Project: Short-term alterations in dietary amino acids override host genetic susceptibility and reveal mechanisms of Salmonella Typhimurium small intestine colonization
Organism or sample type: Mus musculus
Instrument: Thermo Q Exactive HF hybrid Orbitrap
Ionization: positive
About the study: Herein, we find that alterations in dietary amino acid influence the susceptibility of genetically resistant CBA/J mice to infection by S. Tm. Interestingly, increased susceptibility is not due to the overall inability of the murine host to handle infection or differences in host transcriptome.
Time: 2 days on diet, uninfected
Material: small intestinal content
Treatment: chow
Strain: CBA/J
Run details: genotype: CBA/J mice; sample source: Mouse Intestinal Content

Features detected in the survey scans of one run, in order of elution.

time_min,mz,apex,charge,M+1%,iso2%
7.80,355.1973,9.6e5,1,21,-
7.80,736.8488,5.8e5,2,71,-
7.81,365.1053,1.0e6,-,-,-
7.81,201.0870,1.5e6,1,10,-
7.81,293.1606,4.1e5,-,-,-
7.81,190.0975,1.5e6,-,-,-
7.82,360.1497,1.7e6,-,-,-
7.82,234.0873,1.6e6,1,14,-
7.82,219.0976,9.5e5,-,-,-
7.82,602.2777,7.0e5,-,-,-
7.83,156.1496,2.6e6,-,-,-
7.83,169.0584,4.5e5,-,-,-
7.84,413.1776,5.7e5,1,18,-
7.84,508.2766,3.8e5,1,31,-
7.84,490.1764,3.8e5,-,-,-
7.85,490.1966,4.8e5,-,-,-
7.85,264.1189,3.9e5,-,-,-
7.85,642.2515,3.8e5,1,35,-
7.85,102.0550,1.1e6,-,-,-
7.85,267.1266,7.0e5,-,-,-
7.85,953.4803,3.8e5,2,101,-
7.86,289.1504,6.3e5,-,-,-
7.86,359.2650,5.9e5,1,23,-
7.87,256.0926,9.2e5,1,11,-
7.88,233.1495,8.1e5,1,12,-
7.88,145.1448,7.4e5,-,-,-
7.88,546.2878,8.7e5,1,22,-
7.88,357.2493,3.8e5,1,21,-
7.89,206.1023,1.1e6,-,-,-
7.89,595.3560,6.7e5,1,29,-
7.89,290.1344,1.5e6,-,-,-
7.89,331.1245,5.1e5,1,16,-
7.90,324.1300,6.4e5,1,14,-
7.91,191.1026,1.2e6,1,9,-
7.91,534.2404,9.3e5,1,24,-
7.91,431.2246,6.4e5,1,20,-
7.91,324.1915,4.5e5,1,21,-
7.91,190.1186,4.1e5,-,-,-
7.92,763.9423,2.2e6,2,76,-
7.92,459.1970,2.0e6,1,21,-
7.92,361.1979,1.1e6,1,17,-
7.92,482.1913,1.7e6,1,18,-
7.92,409.1814,4.3e5,-,-,-
7.93,287.1170,1.4e6,-,-,-
7.93,230.1135,2.3e6,1,11,-
7.93,617.8138,6.2e5,2,59,-
7.93,650.3816,4.1e5,2,75,-
7.94,248.1128,5.3e5,1,13,-
7.94,348.1762,5.7e5,1,19,-
7.94,274.1031,4.9e5,-,-,-
7.94,322.1065,4.0e5,-,-,-
7.94,605.2672,3.7e5,-,-,-
7.95,244.0927,7.3e5,1,10,-
7.95,156.0768,5.3e5,-,-,-
7.96,167.1179,1.2e6,1,9,-
7.96,200.1029,9.5e5,1,9,-
7.96,239.1138,4.6e5,1,16,-
7.97,314.1092,3.2e6,1,13,-
7.97,492.2416,1.3e6,2,59,-
7.97,368.2290,4.1e5,1,28,-
7.97,265.0892,4.0e5,-,-,-
7.97,133.0607,2.1e6,-,-,-
7.97,219.0975,1.3e6,1,11,-
7.97,591.3497,4.5e5,1,30,-
7.99,356.1813,6.1e5,-,-,-
7.99,376.1712,7.7e5,-,-,-
7.99,252.1705,1.4e6,-,-,-
7.99,189.0870,1.2e6,-,-,-
7.99,426.2231,5.6e5,-,-,-
7.99,622.3555,5.6e5,1,32,-
8.00,375.1871,4.1e5,-,-,-
8.00,242.1134,4.0e5,-,-,-
8.01,564.2132,1.2e6,1,23,6
8.01,184.1081,1.1e6,1,10,-
8.01,199.1209,7.1e5,1,10,-
8.01,639.3092,5.7e5,-,-,-
8.02,419.1769,6.3e5,-,-,-
8.02,87.0557,4.1e5,-,-,-
8.03,220.1056,4.1e5,-,-,-
8.03,859.4119,1.4e6,2,87,-
8.03,561.8110,7.9e5,2,61,-
8.03,230.1863,4.1e5,-,-,-
8.04,198.1195,4.8e5,-,-,-
8.05,260.1968,2.9e6,1,14,-
8.05,326.1821,4.6e5,-,-,-
8.05,286.1396,3.3e6,1,16,-
8.05,361.1715,2.6e6,-,-,-
8.06,177.0870,1.9e6,-,-,-
8.07,343.1724,3.9e5,1,18,-
8.07,362.1748,3.7e5,-,-,-
8.07,177.0870,2.3e6,1,7,-
8.07,184.0275,9.2e5,1,6,-
8.07,901.4255,5.6e5,1,44,-
8.07,687.4396,3.9e5,1,30,-
8.08,414.2022,5.4e5,1,27,-
8.09,231.1452,1.7e6,1,10,-
8.10,83.0608,1.1e6,-,-,-
8.10,269.1607,1.0e6,1,14,-
8.10,113.0838,4.6e5,-,-,-
8.10,511.2509,3.9e5,1,23,-
8.10,113.0901,2.3e6,-,-,-
8.10,333.1653,7.4e5,-,-,-
8.10,304.1502,5.0e5,1,14,-
8.11,301.1141,1.1e6,-,-,-
8.11,230.0771,7.2e5,-,-,-
8.13,343.1974,1.6e6,1,16,-
8.13,204.0980,2.2e6,1,8,-
8.13,303.1550,8.3e5,1,13,-
8.13,289.2062,6.1e5,-,-,-
8.14,393.2857,1.5e6,1,23,-
8.14,226.0798,3.9e5,-,-,-
8.14,491.1985,3.8e5,1,23,-
8.15,228.0502,7.9e5,1,10,-
8.15,514.3235,5.9e5,-,-,-
8.15,337.1103,5.7e5,-,-,-
8.15,758.3675,4.3e5,1,32,-
8.16,229.1296,2.7e6,-,-,-
8.16,264.0714,4.9e5,-,-,-
8.16,204.1245,3.8e5,1,16,-
8.16,255.1451,3.1e6,-,-,-
8.16,176.1031,3.0e6,-,-,-
8.16,221.1133,1.4e6,1,10,-
8.16,682.3640,8.7e5,2,83,-
8.17,159.0765,1.7e6,1,7,-
8.17,239.1390,7.7e5,-,-,-
8.17,320.1451,7.2e5,1,12,-
8.17,462.2192,6.8e5,-,-,-
8.17,379.1279,5.4e5,1,14,-
8.17,796.4558,7.4e5,2,93,-
8.17,508.2767,4.6e5,-,-,-
8.18,430.1931,6.4e5,1,18,-
8.18,352.1171,3.7e5,1,21,-
8.19,261.1193,3.7e5,-,-,-
8.19,243.1452,3.7e5,-,-,-
8.20,375.1914,1.4e6,1,22,-
8.20,631.8403,5.4e5,1,28,-
8.20,419.7319,3.9e5,2,50,-
8.20,230.1329,4.7e5,-,-,-
8.20,751.3566,7.5e5,-,-,-
8.20,272.0876,6.8e5,-,-,-
8.20,351.1596,5.9e5,-,-,-
8.21,162.0761,3.0e6,-,-,-
8.21,254.1247,6.7e5,1,13,-
8.21,473.3082,4.1e5,1,28,-
8.22,260.1969,9.5e5,1,14,-
8.22,345.1767,3.7e5,-,-,-
8.22,391.1820,3.7e5,-,-,-
8.22,751.8581,6.9e5,2,46,-
8.23,109.0283,8.8e5,-,-,-
8.23,713.2706,3.8e5,1,30,-
8.23,465.2079,1.9e6,1,21,-
8.23,490.1965,4.1e5,-,-,-
8.24,357.1390,3.2e6,1,13,2
8.24,709.3512,2.7e6,1,38,8
8.24,735.2526,1.8e6,1,29,9
8.24,678.3818,8.9e5,1,33,-
8.24,505.3111,7.2e5,-,-,-
8.24,564.2134,5.3e5,1,23,-
8.24,535.2721,4.8e5,-,-,-
8.24,249.1081,1.9e6,1,11,-
8.24,274.1033,1.9e6,1,12,-
8.24,263.1237,1.6e6,-,-,-
8.24,290.1345,4.8e5,-,-,-
8.24,310.0953,3.9e5,-,-,-
8.24,81.0340,1.1e6,1,8,-
8.24,294.1812,1.0e6,1,16,-
8.25,380.1242,7.5e5,1,17,-
8.25,127.0389,7.1e5,-,-,-
8.25,331.1610,4.8e5,-,-,-
8.25,245.1132,4.0e5,-,-,-
8.25,246.1197,3.7e5,-,-,-
8.25,179.1027,6.0e5,-,-,-
8.25,145.1195,5.7e5,-,-,-
8.26,545.3041,1.7e6,1,21,4
8.26,721.2369,5.8e5,1,26,-
8.26,228.1707,5.1e5,1,13,-
8.26,145.0496,5.1e5,-,-,-
8.26,536.2185,1.9e6,1,24,8
8.26,322.1495,1.2e6,1,13,-
8.26,302.1710,1.2e6,1,16,-
8.26,144.0656,6.2e5,-,-,-
8.26,85.0288,5.9e5,-,-,-
8.26,97.0286,4.0e5,-,-,-
8.27,325.1128,6.8e5,-,-,-
8.27,772.3468,4.0e5,1,35,-
8.27,219.0976,3.9e5,-,-,-
8.28,269.1608,2.9e6,1,14,-
8.28,522.2028,6.5e5,-,-,-
8.28,415.1821,6.4e5,1,20,15
8.28,238.1550,1.7e6,-,-,-
8.29,375.2236,5.0e5,1,17,-
8.29,473.1765,3.9e5,-,-,-
8.29,449.1877,6.9e5,-,-,-
8.31,731.3196,5.2e5,1,36,-
8.31,219.1340,2.2e6,1,9,-
8.31,177.0870,1.0e6,1,8,-
8.32,417.2454,5.9e5,-,-,-
8.32,655.3294,4.0e5,1,24,-
8.33,155.0927,3.0e6,-,-,-
8.33,110.0712,8.1e5,-,-,-
8.34,453.2453,1.8e6,1,20,-
8.34,348.1400,1.7e6,1,14,-
8.34,471.2197,1.7e6,1,20,-
8.34,908.4466,1.4e6,1,45,-
8.34,342.1658,4.4e5,1,16,-
8.34,380.1120,3.8e5,1,18,-
8.34,318.1294,1.5e6,-,-,-
8.34,474.2920,3.8e5,1,24,-
8.35,205.0820,2.0e6,1,7,-
8.35,260.1968,1.5e6,1,13,-
8.35,274.2123,2.4e6,1,15,-
8.36,340.1977,8.5e5,1,18,-
8.36,286.1760,4.4e5,-,-,-
8.36,347.1559,1.7e6,-,-,-
8.36,137.6100,1.6e6,-,-,-
8.37,708.8770,2.1e6,2,76,-
8.37,231.0975,1.8e6,1,10,-
8.37,359.1558,7.0e5,1,13,-
8.38,131.1291,3.0e6,1,6,-
8.38,277.1029,1.6e6,-,-,-
8.38,375.1867,4.3e5,-,-,-
8.38,505.2766,7.3e5,-,-,-
8.39,354.2132,4.9e5,1,24,-
8.39,324.1650,4.5e5,-,-,-
8.39,350.1455,4.0e5,-,-,-
8.39,203.1503,1.1e6,-,-,-
8.39,259.0923,3.7e5,-,-,-
8.40,461.2350,5.0e5,-,-,-
8.40,365.1052,1.1e6,-,-,-
8.40,152.6256,6.2e5,-,-,-
8.40,436.2300,4.7e5,1,26,-
8.40,707.2208,3.7e5,-,-,-
8.41,152.6275,1.5e6,-,-,-
8.41,416.2362,9.4e5,-,-,-
8.41,199.1440,5.4e5,-,-,-
8.41,384.1675,5.0e5,-,-,-
8.41,608.3398,4.8e5,1,32,-
8.41,338.2201,4.6e5,-,-,-
8.41,515.3297,1.1e6,-,-,-
8.41,151.1536,9.4e5,2,15,-
8.41,244.1779,7.1e5,-,-,-
8.41,382.1696,4.9e5,-,-,-
8.41,72.0807,4.5e5,-,-,-
8.41,365.2391,2.9e6,-,-,-
8.41,325.1126,8.3e5,1,27,-
8.41,434.1878,6.8e5,-,-,-
8.41,303.2409,6.0e5,-,-,-
8.41,75.5594,4.5e5,-,-,-
8.41,162.6165,4.0e5,-,-,-
8.41,428.2195,3.8e5,2,28,-
8.42,200.1883,5.7e5,-,-,-
8.42,218.1135,3.0e6,-,-,-
8.42,721.2365,6.9e5,1,36,-
8.42,324.1299,5.5e5,-,-,-
8.42,230.1862,3.8e5,-,-,-
8.43,258.1684,5.4e5,-,-,-
8.44,151.6290,2.8e6,2,15,-
8.44,317.1453,2.0e6,1,16,-
8.44,403.1932,1.4e6,1,18,-
8.44,151.5909,4.2e5,-,-,-
8.44,151.6605,4.0e5,-,-,-
8.44,405.1612,9.2e5,1,24,-
8.44,288.1010,5.2e5,-,-,-
8.44,366.2424,4.6e5,-,-,-
8.45,187.0713,9.5e5,-,-,-
8.45,128.6227,5.5e5,-,-,-
8.45,109.0283,5.5e5,-,-,-
8.45,302.2333,4.5e5,-,-,-
8.45,230.1134,4.5e5,-,-,-
8.45,127.0388,4.3e5,-,-,-
8.45,195.0863,2.2e6,1,11,-
8.45,357.1387,1.8e6,1,20,-
8.45,81.0339,6.4e5,-,-,-
8.45,233.1131,5.0e5,-,-,-
8.45,522.2026,4.9e5,-,-,-
8.45,380.1240,4.3e5,1,32,-
8.45,536.2181,2.1e6,1,20,-
8.45,735.2521,1.7e6,1,37,-
8.45,817.3466,7.1e5,-,-,-
8.45,476.1605,4.9e5,-,-,-
8.46,600.3710,7.3e5,1,32,-
8.46,379.1278,4.5e5,-,-,-
8.46,151.6293,1.7e6,-,-,-
8.46,373.1715,8.8e5,-,-,-
8.46,186.0873,7.6e5,-,-,-
8.46,286.1130,5.1e5,-,-,-
8.46,417.2703,4.0e5,-,-,-
8.47,204.0978,3.3e6,-,-,-
8.47,252.1076,2.2e6,1,13,-
8.47,184.1080,1.3e6,-,-,-
8.47,331.2336,5.7e5,1,18,-
8.47,278.1344,4.3e5,-,-,-
8.47,234.0971,1.3e6,1,15,-
8.47,287.1347,9.3e5,-,-,-
8.47,291.0683,5.3e5,-,-,-
8.47,88.0396,4.9e5,-,-,-
8.47,282.1181,4.8e5,-,-,-
8.47,218.1862,4.3e5,-,-,-
8.47,247.1287,3.9e5,-,-,-
8.47,533.2197,3.9e5,-,-,-
8.48,379.1207,2.7e6,-,-,-
8.48,349.1350,6.0e5,1,19,-
8.48,356.1924,4.4e5,-,-,-
8.48,74.0963,3.2e6,-,-,-
8.48,205.0818,1.9e6,-,-,-
8.48,329.1564,1.7e6,-,-,-
8.48,401.1768,5.0e5,1,15,-
8.48,188.1757,2.0e6,1,13,-
8.48,144.6177,1.1e6,-,-,-
8.48,294.1810,6.9e5,1,22,-
8.49,238.0378,1.3e6,-,-,-
8.49,323.1446,3.7e5,-,-,-
8.50,575.2798,1.3e6,2,48,-
8.50,317.2181,9.5e5,-,-,-
8.51,369.1878,6.2e5,-,-,-
8.51,246.1083,4.5e5,-,-,-
8.51,399.1871,1.5e6,1,21,-
8.51,561.2134,7.4e5,1,19,-
8.51,305.1241,5.5e5,-,-,-
8.51,490.2139,4.5e5,-,-,-
8.51,469.2402,4.2e5,1,24,-
8.51,709.3877,4.1e5,-,-,-
8.51,446.2969,4.0e5,1,28,-
8.51,449.1875,4.0e5,-,-,-
8.51,258.1083,3.9e5,-,-,-
8.51,418.1718,3.7e5,-,-,-
8.52,168.0767,3.0e6,-,-,-
8.52,414.1979,6.7e5,1,20,-
8.52,529.2613,4.3e5,1,28,-
8.52,198.0873,9.0e5,1,10,-
8.52,223.1440,5.2e5,1,18,-
8.52,494.2606,4.4e5,1,27,-
8.52,384.1873,1.3e6,-,-,-
8.52,630.3816,8.9e5,1,32,8
8.53,343.1722,2.1e6,-,-,-
8.53,268.1654,4.3e5,-,-,-
8.53,332.1449,3.9e5,-,-,-
8.54,446.1514,1.1e6,1,19,-
8.54,227.0637,4.2e5,-,-,-
8.54,571.3195,7.0e5,-,-,-
8.55,375.2235,1.3e6,1,18,-
8.55,316.1501,4.6e5,-,-,-
8.55,454.2027,3.9e5,-,-,-
8.55,206.6535,8.2e5,-,-,-
8.55,358.1830,7.6e5,-,-,-
8.55,328.1500,5.4e5,-,-,-
8.56,145.1194,1.2e6,-,-,-
8.56,179.1284,2.3e6,-,-,-
8.56,163.0713,9.6e5,-,-,-
8.56,319.1497,2.0e6,1,14,-
8.56,189.1345,5.2e5,-,-,-
8.56,361.1713,4.9e5,1,15,-
8.57,475.2409,6.0e5,1,23,-
8.57,95.0606,4.0e5,-,-,-
8.58,394.1900,5.2e5,2,55,-
8.59,361.2441,1.7e6,1,18,-
8.59,274.1871,2.8e6,1,12,-
8.59,207.0975,2.2e6,1,8,-
8.59,357.1765,4.1e5,-,-,-
8.59,638.8296,6.2e5,2,71,-
8.59,304.1137,4.8e5,-,-,-
8.60,346.1718,8.8e5,1,15,-
8.60,854.4035,1.1e6,1,46,12
8.61,206.6536,1.3e6,2,14,-
8.61,255.1337,8.0e5,-,-,-
8.61,216.1469,1.9e6,2,20,-
8.61,128.0705,4.9e5,-,-,-
8.61,377.1663,4.0e5,-,-,-
8.62,327.1231,6.2e5,-,-,-
8.62,389.2391,3.7e5,1,25,-
8.62,240.0977,9.4e5,-,-,-
8.63,334.1242,1.8e6,1,14,-
8.63,175.0794,4.7e5,-,-,-
8.63,103.1230,2.7e6,1,7,-
8.63,190.0822,9.6e5,-,-,-
8.63,235.0924,9.2e5,1,8,-
8.63,332.1562,8.1e5,-,-,-
8.63,403.2297,6.9e5,1,23,-
8.64,234.1084,1.1e6,1,10,-
8.64,275.1249,5.7e5,1,14,-
8.64,781.0831,4.0e5,3,113,-
8.64,248.1240,9.7e5,-,-,-
8.64,286.1759,3.8e5,-,-,-
8.65,204.0979,7.3e5,-,-,-
8.66,372.1874,1.6e6,1,18,-
8.66,617.3613,7.2e5,-,-,-
8.66,375.2502,5.8e5,1,12,-
8.66,259.1288,2.9e6,1,12,-
8.66,388.2551,1.9e6,1,20,-
8.66,716.8927,9.2e5,2,92,-
8.66,203.1391,8.2e5,-,-,-
8.66,728.8421,5.8e5,-,-,-
8.66,317.1454,3.7e5,1,15,-
8.66,174.1601,9.2e5,1,11,-
8.67,239.1501,1.1e6,-,-,-
8.67,180.1317,4.2e5,-,-,-
8.67,728.3404,8.4e5,1,28,-
8.68,273.1555,4.2e5,-,-,-
8.69,547.2357,4.0e5,1,27,-
8.69,416.2613,2.3e6,1,18,-
